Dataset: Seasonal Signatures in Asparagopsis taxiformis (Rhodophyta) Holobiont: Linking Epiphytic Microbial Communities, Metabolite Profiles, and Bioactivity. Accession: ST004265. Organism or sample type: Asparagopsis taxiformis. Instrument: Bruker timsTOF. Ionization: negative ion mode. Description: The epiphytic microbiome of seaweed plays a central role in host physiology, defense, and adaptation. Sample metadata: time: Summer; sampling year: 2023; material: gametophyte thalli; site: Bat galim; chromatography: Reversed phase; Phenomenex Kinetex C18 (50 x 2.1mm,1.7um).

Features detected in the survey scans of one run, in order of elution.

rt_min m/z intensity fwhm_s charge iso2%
9.14 331.265 2.0e4 7 1 -
9.14 563.400 1.5e4 9 1 11
9.14 600.431 9.6e3 7 - -
9.14 304.237 9.0e3 9 - -
9.14 658.278 6.6e3 16 1 -
9.14 672.294 4.5e3 18 1 -
9.17 604.462 2.2e4 7 1 -
9.17 787.468 2.1e4 7 1 -
9.17 405.223 2.0e4 7 - -
9.17 331.057 1.6e4 7 - -
9.17 357.073 9.2e3 12 1 -
9.17 983.406 6.5e3 19 1 33
9.17 676.270 6.2e3 36 - -
9.17 587.454 3.9e3 7 - -
9.17 560.436 3.7e3 7 - -
9.20 281.249 1.9e6 7 1 2
9.20 737.452 1.4e5 6 1 13
9.20 611.545 3.7e4 9 1 15
9.20 604.426 2.1e4 7 - -
9.20 869.510 1.3e4 11 1 20
9.20 755.641 5.5e3 7 1 -
9.20 479.357 4.9e3 11 - -
9.20 349.237 3.8e3 9 - -
9.23 461.364 3.1e4 11 1 -
9.23 729.073 1.5e4 7 - -
9.23 295.265 1.4e4 9 1 -
9.23 590.447 8.8e3 7 - -
9.23 409.265 7.3e3 68 - -
9.23 602.446 5.2e3 13 - -
9.26 763.467 5.8e4 6 1 14
9.26 695.313 4.7e4 6 1 -
9.26 681.297 2.6e4 6 - -
9.26 649.433 7.1e3 8 - -
9.26 616.462 4.5e3 8 - -
9.29 467.287 2.1e4 61 1 13
9.29 606.442 1.8e4 8 1 -
9.29 443.243 1.6e4 59 1 43
9.29 813.483 1.3e4 8 1 21
9.29 616.426 5.5e3 6 - -
9.32 407.266 7.0e4 64 1 -
9.32 453.271 2.2e4 36 1 12
9.32 574.452 1.9e4 8 1 -
9.32 415.308 8.3e3 9 - -
9.32 843.393 7.3e3 8 - -
9.32 845.392 7.0e3 8 - -
9.32 680.319 5.5e3 22 - -
9.32 823.522 3.7e3 17 1 -
9.35 700.325 3.5e4 22 1 6
9.35 789.483 2.1e4 8 1 -
9.35 577.415 1.9e4 11 1 11
9.35 589.415 8.5e3 8 - -
9.35 516.289 4.6e3 22 1 -
9.35 493.373 3.9e3 9 - -
9.39 686.309 9.1e4 22 1 6
9.39 307.265 5.3e4 7 1 -
9.39 618.442 1.7e4 7 1 -
9.39 596.436 9.8e3 7 - -
9.39 997.422 5.8e3 9 1 -
9.39 666.303 4.3e3 24 1 -
9.39 640.304 3.3e3 22 - -
9.42 839.499 5.3e5 7 1 17
9.45 586.452 3.8e3 11 - -
9.48 269.249 2.7e5 7 1 2
9.48 598.452 2.3e4 6 1 -
9.48 561.420 2.0e4 7 - -
9.48 815.499 1.3e4 9 1 -
9.48 599.545 9.0e3 7 1 -
9.51 591.431 8.1e4 7 1 10
9.51 547.405 2.1e4 7 1 -
9.51 1001.372 1.7e4 9 1 52
9.51 572.436 6.6e3 7 - -
9.51 823.489 5.9e3 7 - -
9.51 632.457 4.9e3 9 - -
9.51 691.456 4.5e3 9 - -
9.51 559.406 3.8e3 7 - -
9.54 392.317 8.4e3 13 1 -
9.54 588.468 7.3e3 7 - -
9.57 765.483 2.0e6 7 1 13
9.57 603.431 5.2e3 7 - -
9.57 881.495 3.6e3 9 1 -
9.60 612.468 5.9e3 5 - -
9.60 470.969 4.1e3 9 - -
9.63 841.514 1.2e5 7 1 17
9.63 791.499 9.8e4 7 1 17
9.63 575.435 5.2e4 7 1 -
9.63 658.278 2.8e4 11 1 -
9.63 672.294 9.4e3 11 - -
9.63 644.457 4.5e3 7 - -
9.66 600.467 1.4e4 8 1 -
9.66 395.317 1.3e4 6 - -
9.66 573.420 6.9e3 8 - -
9.66 602.447 5.9e3 9 - -
9.69 561.420 4.1e4 7 1 -
9.69 242.177 2.1e4 13 1 -
9.69 157.124 1.4e4 13 - -
9.69 817.514 8.2e3 7 - -
9.69 720.295 3.8e3 13 - -
9.73 295.265 1.4e5 13 1 3
9.73 605.446 1.7e4 9 1 -
9.73 625.560 3.7e3 11 - -
